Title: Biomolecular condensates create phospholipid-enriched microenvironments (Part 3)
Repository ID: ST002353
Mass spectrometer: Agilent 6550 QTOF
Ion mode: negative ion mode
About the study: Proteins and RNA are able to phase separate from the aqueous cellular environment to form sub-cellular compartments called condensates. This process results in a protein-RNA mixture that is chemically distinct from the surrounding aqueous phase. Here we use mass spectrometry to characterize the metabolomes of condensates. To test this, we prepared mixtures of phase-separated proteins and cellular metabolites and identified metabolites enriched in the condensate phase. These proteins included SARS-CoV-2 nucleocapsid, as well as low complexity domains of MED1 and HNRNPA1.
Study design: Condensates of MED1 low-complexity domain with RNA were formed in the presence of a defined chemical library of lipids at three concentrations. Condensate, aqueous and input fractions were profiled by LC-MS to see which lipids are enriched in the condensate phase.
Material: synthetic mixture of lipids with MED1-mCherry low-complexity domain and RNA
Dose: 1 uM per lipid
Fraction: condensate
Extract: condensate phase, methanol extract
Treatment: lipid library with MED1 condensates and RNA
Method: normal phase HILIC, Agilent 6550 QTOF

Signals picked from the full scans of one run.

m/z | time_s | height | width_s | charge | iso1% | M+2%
292.945 | 42 | 9.0e4 | 16 | - | - | -
61.988 | 42 | 8.1e4 | 15 | - | - | -
379.251 | 42 | 7.7e4 | 15 | - | - | -
227.201 | 42 | 7.4e4 | 16 | - | - | -
293.177 | 42 | 6.6e4 | 29 | - | - | -
389.015 | 42 | 5.4e4 | 15 | - | - | -
144.992 | 43 | 1.4e5 | 16 | - | - | -
233.154 | 43 | 1.1e5 | 16 | - | - | -
123.043 | 45 | 3.8e5 | 15 | - | - | -
155.002 | 45 | 1.2e5 | 17 | - | - | -
170.082 | 45 | 7.8e4 | 14 | - | - | -
291.087 | 46 | 2.5e7 | 17 | 1 | 24 | 4
145.038 | 46 | 2.8e6 | 15 | 1 | 2 | -
605.155 | 46 | 3.0e5 | 16 | 1 | 25 | -
145.540 | 46 | 2.6e5 | 15 | - | - | -
351.049 | 46 | 1.8e5 | 14 | - | - | -
247.093 | 46 | 1.1e5 | 15 | - | - | -
187.072 | 46 | 6.5e4 | 15 | - | - | -
158.106 | 46 | 5.3e4 | 14 | - | - | -
249.976 | 46 | 4.7e4 | 15 | - | - | -
369.060 | 47 | 1.5e5 | 14 | - | - | -
273.072 | 47 | 1.0e5 | 15 | - | - | -
123.545 | 47 | 4.8e4 | 14 | - | - | -
98.950 | 52 | 1.3e7 | 12 | - | - | -
100.947 | 52 | 4.4e6 | 11 | - | - | -
391.040 | 52 | 6.6e5 | 13 | 1 | 12 | 36
421.226 | 52 | 1.4e5 | 21 | 1 | 24 | -
591.033 | 52 | 1.3e5 | 10 | - | - | -
342.944 | 52 | 7.3e4 | 10 | - | - | -
299.947 | 53 | 4.7e6 | 15 | - | - | -
300.941 | 53 | 4.1e6 | 15 | 1 | 4 | 1
280.953 | 53 | 1.2e6 | 17 | 1 | 5 | -
294.952 | 53 | 1.3e5 | 14 | - | - | -
658.925 | 53 | 9.8e4 | 5 | - | - | -
314.938 | 53 | 5.2e4 | 13 | - | - | -
598.893 | 54 | 2.6e5 | 8 | - | - | -
417.923 | 54 | 1.5e5 | 9 | - | - | -
398.899 | 54 | 8.6e4 | 9 | - | - | -
415.926 | 55 | 4.2e5 | 9 | - | - | -
443.952 | 55 | 6.2e4 | 12 | - | - | -
643.948 | 55 | 6.2e4 | 8 | - | - | -
557.238 | 55 | 5.9e4 | 22 | - | - | -
220.888 | 55 | 4.8e4 | 19 | - | - | -
615.920 | 56 | 2.5e6 | 8 | 1 | 10 | 9
215.932 | 56 | 7.5e4 | 13 | - | - | -
282.949 | 56 | 5.6e4 | 19 | - | - | -
200.903 | 56 | 5.3e4 | 12 | - | - | -
198.905 | 57 | 7.7e4 | 13 | - | - | -
260.946 | 57 | 5.0e4 | 16 | - | - | -
217.929 | 57 | 5.0e4 | 10 | - | - | -
535.913 | 59 | 6.3e4 | 16 | - | - | -
298.948 | 60 | 2.6e7 | 23 | - | - | -
265.148 | 60 | 1.8e5 | 23 | - | - | -
435.957 | 63 | 5.0e5 | 22 | 1 | 9 | 9
632.293 | 63 | 1.2e5 | 26 | - | - | -
421.942 | 63 | 5.1e4 | 20 | - | - | -
489.277 | 65 | 1.7e5 | 14 | 1 | 30 | -
325.185 | 66 | 3.2e6 | 25 | 1 | 18 | 5
339.200 | 66 | 1.8e6 | 26 | 1 | 20 | 5
617.275 | 66 | 6.0e5 | 26 | 1 | 33 | 11
631.290 | 66 | 3.8e5 | 25 | - | - | -
637.359 | 66 | 2.3e5 | 18 | 1 | 41 | 16
651.375 | 66 | 2.1e5 | 18 | 1 | 43 | -
623.344 | 66 | 1.7e5 | 18 | 1 | 40 | 15
417.210 | 66 | 1.2e5 | 26 | 1 | 29 | -
212.980 | 66 | 1.2e5 | 22 | - | - | -
311.169 | 67 | 3.8e6 | 22 | 1 | 17 | 5
603.259 | 67 | 6.9e5 | 26 | 1 | 31 | 10
168.990 | 67 | 2.9e5 | 21 | - | - | -
665.390 | 67 | 1.1e5 | 19 | 1 | 41 | -
297.153 | 68 | 1.3e6 | 22 | 1 | 17 | -
589.243 | 68 | 2.2e5 | 26 | - | - | -
609.328 | 68 | 6.7e4 | 17 | 1 | 38 | -
216.967 | 70 | 1.0e5 | 16 | - | - | -
590.246 | 72 | 6.6e4 | 26 | - | - | -
326.030 | 73 | 2.9e5 | 11 | 1 | 19 | -
207.012 | 74 | 2.0e5 | 16 | 1 | 13 | -
499.102 | 74 | 5.4e4 | 13 | - | - | -
309.101 | 75 | 1.3e5 | 5 | 1 | 14 | -
124.985 | 75 | 6.2e4 | 17 | - | - | -
410.161 | 75 | 5.3e4 | 11 | - | - | -
248.974 | 76 | 1.3e6 | 39 | - | - | -
161.914 | 76 | 3.7e5 | 9 | - | - | -
396.146 | 76 | 6.8e4 | 12 | 1 | 22 | -
162.914 | 76 | 4.9e4 | 9 | - | - | -
636.276 | 77 | 1.5e5 | 5 | 1 | 30 | -
608.245 | 77 | 1.2e5 | 6 | 1 | 26 | -
146.966 | 77 | 1.2e5 | 12 | - | - | -
664.308 | 77 | 1.1e5 | 5 | 1 | 34 | -
709.299 | 77 | 1.1e5 | 7 | 1 | 31 | -
349.096 | 77 | 9.1e4 | 4 | - | - | -
1195.528 | 77 | 7.9e4 | 6 | 1 | 83 | 35
737.329 | 77 | 7.0e4 | 6 | 1 | 34 | -
962.326 | 77 | 6.0e4 | 6 | 1 | 59 | 23
1209.543 | 77 | 5.6e4 | 5 | 1 | 88 | 41
692.338 | 77 | 5.0e4 | 5 | - | - | -
946.350 | 78 | 1.2e6 | 7 | 1 | 55 | 18
110.976 | 78 | 2.4e5 | 33 | - | - | -
162.983 | 78 | 1.4e5 | 22 | - | - | -
653.242 | 78 | 1.3e5 | 6 | 1 | 28 | -
681.270 | 78 | 1.1e5 | 7 | 1 | 31 | -
935.979 | 78 | 9.8e4 | 6 | 1 | 22 | -
118.993 | 78 | 7.3e4 | 23 | - | - | -
580.214 | 78 | 6.4e4 | 6 | 1 | 27 | -
995.335 | 78 | 4.8e4 | 6 | 1 | 58 | -
473.282 | 79 | 4.0e5 | 18 | 1 | 29 | 5
625.215 | 79 | 1.2e5 | 6 | 1 | 25 | 8
485.283 | 80 | 4.0e6 | 7 | 1 | 29 | 5
133.992 | 80 | 2.7e6 | 7 | 1 | 4 | 4
801.985 | 80 | 1.5e6 | 6 | 1 | 19 | 11
112.986 | 80 | 7.7e5 | 7 | 1 | 2 | -
171.012 | 80 | 3.3e5 | 7 | 1 | 9 | 6
185.028 | 80 | 2.6e5 | 7 | 1 | 9 | -
268.991 | 80 | 2.6e5 | 6 | - | - | -
80.965 | 80 | 1.5e5 | 7 | - | - | -
68.996 | 80 | 1.3e5 | 7 | - | - | -
169.017 | 80 | 8.1e4 | 8 | - | - | -
522.322 | 80 | 7.6e4 | 7 | 1 | 34 | -
218.985 | 80 | 6.2e4 | 7 | 1 | 15 | -
490.984 | 80 | 5.9e4 | 5 | - | - | -
180.034 | 80 | 4.9e4 | 7 | - | - | -
200.003 | 80 | 4.7e4 | 8 | - | - | -
170.997 | 81 | 1.8e5 | 34 | - | - | -
144.992 | 81 | 6.9e4 | 7 | - | - | -
698.286 | 81 | 6.8e4 | 7 | 1 | 42 | -
182.980 | 81 | 4.9e4 | 7 | - | - | -
426.083 | 82 | 1.5e6 | 6 | 1 | 16 | 6
777.372 | 82 | 1.6e5 | 6 | 1 | 46 | 14
154.064 | 82 | 9.1e4 | 6 | - | - | -
477.117 | 82 | 7.9e4 | 8 | 1 | 23 | -
183.005 | 82 | 7.6e4 | 6 | - | - | -
155.071 | 82 | 6.1e4 | 6 | - | - | -
139.004 | 82 | 5.8e4 | 25 | - | - | -
155.866 | 82 | 4.9e4 | 21 | - | - | -
403.066 | 83 | 1.9e5 | 27 | - | - | -
463.100 | 83 | 1.2e5 | 7 | 1 | 20 | -
640.478 | 83 | 8.1e4 | 4 | - | - | -
153.869 | 83 | 7.2e4 | 21 | - | - | -
919.330 | 84 | 2.9e5 | 7 | 1 | 56 | 45
860.534 | 84 | 9.5e4 | 4 | 1 | 53 | -
422.229 | 84 | 7.7e4 | 6 | 1 | 26 | -
613.459 | 84 | 6.3e4 | 4 | - | - | -
319.239 | 85 | 2.3e5 | 5 | 1 | 20 | 28
774.964 | 85 | 1.8e5 | 6 | 1 | 18 | 43
519.251 | 85 | 1.8e5 | 5 | 1 | 34 | 37
390.239 | 85 | 1.7e5 | 7 | 1 | 26 | -
561.488 | 85 | 1.3e5 | 4 | 1 | 39 | -
453.235 | 85 | 1.3e5 | 7 | 1 | 27 | -
426.216 | 85 | 1.2e5 | 8 | 1 | 26 | 36
624.483 | 85 | 6.5e4 | 3 | - | - | -
283.265 | 86 | 7.4e5 | 4 | 1 | 19 | -
393.278 | 86 | 6.3e5 | 8 | 1 | 24 | 33
281.249 | 86 | 6.1e5 | 4 | 1 | 19 | -
317.225 | 86 | 2.0e5 | 4 | 1 | 20 | -
279.233 | 86 | 1.1e5 | 4 | - | - | -
425.141 | 86 | 5.2e4 | 4 | - | - | -
410.222 | 87 | 4.7e6 | 9 | 1 | 22 | 32
437.241 | 87 | 2.5e6 | 8 | 1 | 21 | 4
61.988 | 87 | 1.9e6 | 26 | - | - | -
255.234 | 87 | 1.6e6 | 4 | 1 | 16 | -
369.981 | 87 | 7.4e4 | 5 | - | - | -
604.261 | 87 | 6.8e4 | 16 | - | - | -
686.420 | 87 | 6.4e4 | 7 | 1 | 43 | -
227.202 | 88 | 6.5e5 | 4 | 1 | 17 | -
372.304 | 88 | 2.5e5 | 9 | 1 | 26 | 33
242.176 | 88 | 1.1e5 | 8 | 1 | 16 | -
365.246 | 88 | 6.2e4 | 9 | 1 | 23 | 38
341.161 | 88 | 5.7e4 | 5 | - | - | -
323.996 | 88 | 4.8e4 | 9 | - | - | -
333.220 | 89 | 2.2e5 | 5 | 1 | 20 | -
297.244 | 89 | 1.2e5 | 5 | - | - | -
335.229 | 89 | 1.1e5 | 3 | - | - | -
121.030 | 90 | 5.5e5 | 6 | 1 | 8 | -
293.176 | 90 | 2.9e5 | 4 | 1 | 18 | -
421.155 | 90 | 2.5e5 | 6 | 1 | 24 | 32
269.139 | 90 | 1.5e5 | 5 | 1 | 16 | -
329.153 | 90 | 1.1e5 | 4 | - | - | -
345.148 | 90 | 9.2e4 | 5 | - | - | -
129.024 | 90 | 8.0e4 | 8 | - | - | -
448.174 | 90 | 6.9e4 | 7 | - | - | -
449.174 | 90 | 6.3e4 | 7 | 1 | 31 | 31
356.171 | 90 | 5.3e4 | 4 | - | - | -
309.171 | 91 | 2.9e5 | 5 | 1 | 18 | -
353.198 | 91 | 6.8e4 | 6 | - | - | -
388.298 | 91 | 5.6e4 | 7 | - | - | -
253.145 | 92 | 7.1e4 | 6 | - | - | -
415.209 | 92 | 6.1e4 | 4 | - | - | -
402.907 | 93 | 2.4e5 | 6 | 1 | 13 | 57
388.189 | 93 | 1.6e5 | 4 | - | - | -
352.213 | 93 | 1.4e5 | 4 | - | - | -
233.155 | 93 | 9.7e4 | 8 | 1 | 19 | -
429.925 | 93 | 7.1e4 | 5 | - | - | -
390.187 | 93 | 5.8e4 | 4 | - | - | -
322.968 | 94 | 1.4e5 | 6 | - | - | -
324.965 | 94 | 6.9e4 | 5 | - | - | -
218.939 | 95 | 2.7e5 | 5 | - | - | -
605.155 | 95 | 2.3e5 | 14 | 1 | 25 | 7
183.067 | 95 | 1.6e5 | 7 | - | - | -
220.936 | 95 | 1.3e5 | 5 | - | - | -
334.002 | 95 | 1.0e5 | 6 | 1 | 20 | 48
289.169 | 95 | 6.0e4 | 7 | - | - | -
213.077 | 95 | 5.0e4 | 6 | - | - | -
370.935 | 96 | 6.2e5 | 5 | 1 | 12 | 54
313.065 | 96 | 1.9e5 | 17 | 1 | 15 | -
397.954 | 96 | 1.5e5 | 6 | 1 | 15 | 24
384.950 | 96 | 8.3e4 | 6 | - | - | -
363.996 | 96 | 6.5e4 | 6 | - | - | -
424.983 | 96 | 5.4e4 | 7 | - | - | -
374.928 | 96 | 5.4e4 | 5 | - | - | -
386.947 | 96 | 5.0e4 | 6 | - | - | -
186.967 | 98 | 2.8e6 | 6 | 1 | 5 | 41
34.968 | 98 | 6.3e5 | 8 | - | - | -
59.014 | 98 | 4.0e5 | 7 | - | - | -
36.965 | 98 | 3.4e5 | 7 | - | - | -
211.011 | 98 | 2.6e5 | 4 | - | - | -
522.931 | 98 | 1.6e5 | 4 | 1 | 17 | 63
241.108 | 98 | 1.4e5 | 6 | 1 | 15 | -
190.960 | 98 | 8.7e4 | 6 | - | - | -
442.008 | 98 | 8.3e4 | 6 | - | - | -
381.010 | 98 | 6.2e4 | 6 | - | - | -
288.014 | 99 | 1.1e6 | 5 | 1 | 11 | 41
153.005 | 99 | 2.5e5 | 5 | - | - | -
365.983 | 99 | 2.0e5 | 8 | - | - | -
252.036 | 99 | 7.7e4 | 4 | - | - | -
338.963 | 100 | 1.9e6 | 5 | 1 | 11 | 46
396.021 | 100 | 1.3e6 | 4 | 1 | 15 | 49
214.988 | 100 | 5.6e5 | 4 | - | - | -
490.959 | 100 | 2.4e5 | 4 | - | - | -
216.985 | 100 | 1.8e5 | 4 | - | - | -
548.016 | 100 | 1.4e5 | 4 | - | - | -
492.956 | 100 | 1.4e5 | 4 | - | - | -
342.957 | 100 | 1.2e5 | 5 | - | - | -
215.023 | 100 | 1.1e5 | 35 | - | - | -
352.979 | 100 | 7.2e4 | 5 | - | - | -
603.059 | 101 | 3.1e5 | 4 | - | - | -
605.056 | 101 | 1.9e5 | 4 | - | - | -
437.995 | 101 | 1.2e5 | 4 | - | - | -
285.998 | 101 | 1.1e5 | 5 | - | - | -
300.016 | 101 | 7.5e4 | 13 | - | - | -
452.011 | 101 | 6.4e4 | 3 | - | - | -
471.016 | 101 | 5.3e4 | 3 | - | - | -
773.535 | 102 | 1.0e6 | 4 | 1 | 47 | 12
745.504 | 102 | 7.9e5 | 4 | 1 | 43 | -
747.518 | 102 | 6.6e5 | 5 | 1 | 42 | 10
719.487 | 102 | 6.1e5 | 4 | 1 | 39 | -
721.501 | 102 | 3.2e5 | 7 | 1 | 38 | -
387.046 | 102 | 2.9e5 | 4 | - | - | -
1065.624 | 102 | 1.9e5 | 4 | 1 | 57 | -
170.083 | 102 | 1.9e5 | 6 | - | - | -
495.052 | 102 | 1.6e5 | 3 | - | - | -
1037.593 | 102 | 1.5e5 | 4 | 1 | 56 | -
1039.607 | 102 | 1.4e5 | 4 | 1 | 52 | -
759.518 | 102 | 1.3e5 | 3 | - | - | -
733.502 | 102 | 1.1e5 | 4 | - | - | -
1011.577 | 102 | 1.1e5 | 4 | 1 | 54 | -
389.043 | 102 | 1.1e5 | 4 | - | - | -
273.072 | 103 | 8.4e4 | 28 | - | - | -
1013.591 | 103 | 7.3e4 | 6 | - | - | -
391.226 | 103 | 6.5e4 | 5 | - | - | -
290.099 | 103 | 5.4e4 | 34 | - | - | -
292.087 | 104 | 4.5e6 | 25 | 1 | 17 | 2
305.099 | 104 | 1.1e5 | 37 | - | - | -
247.093 | 104 | 9.0e4 | 28 | - | - | -
215.067 | 106 | 4.7e4 | 55 | - | - | -
413.977 | 107 | 6.8e4 | 5 | - | - | -
306.024 | 107 | 5.8e4 | 11 | - | - | -
291.153 | 109 | 1.8e6 | 34 | - | - | -
571.165 | 109 | 1.6e5 | 6 | 1 | 31 | -
863.255 | 109 | 6.0e4 | 5 | - | - | -
198.955 | 110 | 6.0e4 | 13 | - | - | -
330.919 | 111 | 2.2e5 | 10 | 1 | 26 | 44
258.921 | 111 | 1.2e5 | 9 | - | - | -
200.990 | 111 | 1.1e5 | 42 | - | - | -
329.922 | 111 | 5.3e4 | 11 | - | - | -
312.909 | 112 | 2.0e5 | 11 | 1 | 27 | 48
311.912 | 112 | 4.9e4 | 10 | - | - | -
276.932 | 112 | 4.8e4 | 7 | - | - | -
232.925 | 112 | 4.8e4 | 9 | - | - | -
286.912 | 113 | 8.7e4 | 21 | - | - | -
336.899 | 113 | 8.5e4 | 8 | - | - | -
209.935 | 114 | 1.9e5 | 21 | - | - | -
165.020 | 114 | 1.2e5 | 13 | - | - | -
172.958 | 114 | 1.0e5 | 20 | - | - | -
212.930 | 114 | 5.1e4 | 20 | - | - | -
208.935 | 115 | 1.9e6 | 19 | - | - | -
210.932 | 115 | 7.6e5 | 19 | - | - | -
211.932 | 115 | 7.4e4 | 19 | - | - | -
351.049 | 116 | 7.3e4 | 19 | - | - | -
190.016 | 117 | 6.7e4 | 22 | - | - | -
369.059 | 117 | 6.0e4 | 15 | - | - | -
326.031 | 118 | 3.7e5 | 22 | 1 | 20 | -
134.895 | 118 | 3.6e5 | 96 | - | - | -
154.966 | 118 | 3.0e5 | 14 | - | - | -
234.005 | 118 | 2.0e5 | 21 | - | - | -
130.957 | 118 | 1.1e5 | 17 | - | - | -
138.020 | 118 | 9.3e4 | 22 | - | - | -
417.071 | 118 | 7.3e4 | 23 | - | - | -
282.041 | 118 | 5.1e4 | 24 | - | - | -
136.892 | 119 | 1.4e5 | 95 | - | - | -
182.023 | 119 | 1.2e5 | 13 | - | - | -
233.155 | 119 | 8.5e4 | 30 | - | - | -
345.150 | 119 | 5.6e4 | 31 | - | - | -
344.163 | 123 | 6.1e4 | 58 | - | - | -
342.004 | 123 | 5.1e4 | 47 | - | - | -
312.909 | 124 | 1.7e5 | 21 | 1 | 26 | 46
330.919 | 124 | 1.4e5 | 22 | 1 | 24 | -
258.921 | 124 | 7.5e4 | 22 | - | - | -
168.982 | 124 | 7.2e4 | 23 | - | - | -
431.220 | 124 | 5.2e4 | 59 | - | - | -
242.176 | 125 | 2.2e5 | 38 | 1 | 17 | -
278.153 | 125 | 8.6e4 | 37 | - | - | -
198.955 | 125 | 4.7e4 | 22 | - | - | -
279.039 | 127 | 7.1e4 | 17 | - | - | -
137.998 | 130 | 5.5e4 | 15 | - | - | -
691.399 | 131 | 7.3e4 | 62 | 1 | 46 | 38
92.928 | 132 | 1.5e5 | 59 | - | - | -
94.925 | 133 | 1.0e5 | 59 | - | - | -
352.213 | 133 | 5.7e4 | 46 | - | - | -
388.190 | 138 | 7.0e4 | 44 | - | - | -
403.067 | 142 | 4.0e5 | 21 | 1 | 13 | 7
261.029 | 145 | 5.3e4 | 27 | - | - | -
80.966 | 146 | 8.4e5 | 25 | - | - | -
110.977 | 146 | 4.4e5 | 27 | - | - | -
82.962 | 147 | 4.8e4 | 25 | - | - | -
249.081 | 148 | 7.4e4 | 18 | 2 | 25 | -
248.129 | 148 | 5.5e4 | 6 | - | - | -
497.169 | 150 | 1.7e6 | 23 | 1 | 26 | 12
483.152 | 150 | 2.9e5 | 23 | 1 | 27 | 13
511.183 | 150 | 1.4e5 | 23 | 1 | 29 | -
384.019 | 150 | 5.6e4 | 5 | - | - | -
127.017 | 152 | 1.2e5 | 23 | - | - | -
277.193 | 152 | 6.8e4 | 4 | - | - | -
129.015 | 152 | 4.8e4 | 22 | - | - | -
152.003 | 153 | 2.1e5 | 13 | - | - | -
571.167 | 153 | 1.9e5 | 13 | 1 | 31 | -
276.138 | 153 | 9.4e4 | 5 | - | - | -
382.006 | 153 | 8.4e4 | 6 | 1 | 22 | -
311.155 | 154 | 2.9e5 | 5 | 1 | 18 | -
447.135 | 154 | 1.8e5 | 13 | 1 | 21 | -
196.029 | 154 | 1.2e5 | 13 | - | - | -
154.019 | 154 | 5.3e4 | 17 | - | - | -
520.153 | 157 | 4.9e4 | 22 | - | - | -
365.222 | 158 | 1.0e5 | 5 | - | - | -
469.136 | 158 | 7.2e4 | 23 | - | - | -
200.024 | 159 | 5.9e4 | 36 | - | - | -
427.032 | 159 | 5.4e4 | 23 | 1 | 34 | -
519.150 | 160 | 1.7e5 | 22 | - | - | -
773.535 | 161 | 9.0e5 | 12 | 1 | 44 | 13
747.519 | 161 | 6.1e5 | 12 | 1 | 44 | 11
571.289 | 161 | 5.6e5 | 12 | 1 | 28 | 6
721.503 | 161 | 3.6e5 | 12 | 1 | 39 | 10
745.503 | 161 | 3.2e5 | 13 | 1 | 44 | -
719.487 | 161 | 2.6e5 | 14 | 1 | 41 | -
335.048 | 161 | 1.7e5 | 13 | - | - | -
184.008 | 161 | 1.6e5 | 13 | - | - | -
733.502 | 161 | 8.9e4 | 12 | 1 | 52 | -
759.518 | 161 | 8.7e4 | 12 | 1 | 48 | -
421.065 | 161 | 7.9e4 | 14 | - | - | -
809.523 | 161 | 5.4e4 | 11 | 1 | 49 | -
214.041 | 161 | 5.3e4 | 13 | - | - | -
343.995 | 162 | 8.7e5 | 53 | 1 | 13 | 3
192.052 | 162 | 6.3e5 | 11 | 1 | 8 | -
91.041 | 162 | 2.0e5 | 13 | - | - | -
665.355 | 162 | 1.0e5 | 28 | 1 | 39 | -
226.040 | 162 | 8.4e4 | 14 | - | - | -
182.980 | 162 | 8.2e4 | 12 | - | - | -
436.024 | 162 | 6.8e4 | 11 | - | - | -
163.025 | 162 | 6.5e4 | 13 | - | - | -
342.006 | 162 | 6.2e4 | 14 | 1 | 27 | -
184.996 | 163 | 1.1e6 | 9 | 1 | 6 | 9
166.985 | 163 | 1.8e5 | 13 | - | - | -
124.992 | 163 | 1.3e5 | 14 | - | - | -
286.970 | 163 | 1.3e5 | 9 | - | - | -
284.027 | 163 | 8.3e4 | 6 | - | - | -
94.982 | 163 | 8.2e4 | 14 | - | - | -
228.030 | 163 | 6.6e4 | 8 | - | - | -
135.030 | 163 | 5.7e4 | 13 | - | - | -
173.057 | 163 | 5.5e4 | 9 | - | - | -
293.177 | 163 | 5.4e4 | 64 | - | - | -
230.982 | 163 | 4.7e4 | 11 | - | - | -
188.982 | 164 | 1.6e5 | 8 | - | - | -
417.080 | 164 | 1.5e5 | 3 | - | - | -
220.988 | 164 | 9.9e4 | 6 | - | - | -
230.964 | 164 | 8.3e4 | 9 | - | - | -
387.070 | 164 | 7.7e4 | 4 | - | - | -
1011.577 | 164 | 6.8e4 | 6 | - | - | -
238.980 | 164 | 6.3e4 | 5 | - | - | -
270.986 | 164 | 5.8e4 | 5 | - | - | -
252.997 | 164 | 5.6e4 | 8 | - | - | -
1065.624 | 165 | 2.2e5 | 5 | 1 | 57 | 21
138.985 | 165 | 1.7e5 | 6 | - | - | -
1039.608 | 165 | 1.6e5 | 6 | 1 | 52 | -
1013.592 | 165 | 9.4e4 | 6 | 1 | 48 | -
863.379 | 165 | 9.4e4 | 3 | - | - | -
579.058 | 165 | 8.4e4 | 4 | - | - | -
1037.593 | 165 | 7.9e4 | 6 | - | - | -
400.954 | 165 | 6.4e4 | 5 | - | - | -
103.004 | 165 | 5.5e4 | 12 | - | - | -
264.950 | 165 | 5.0e4 | 6 | - | - | -
248.081 | 166 | 8.3e5 | 22 | 2 | 26 | -
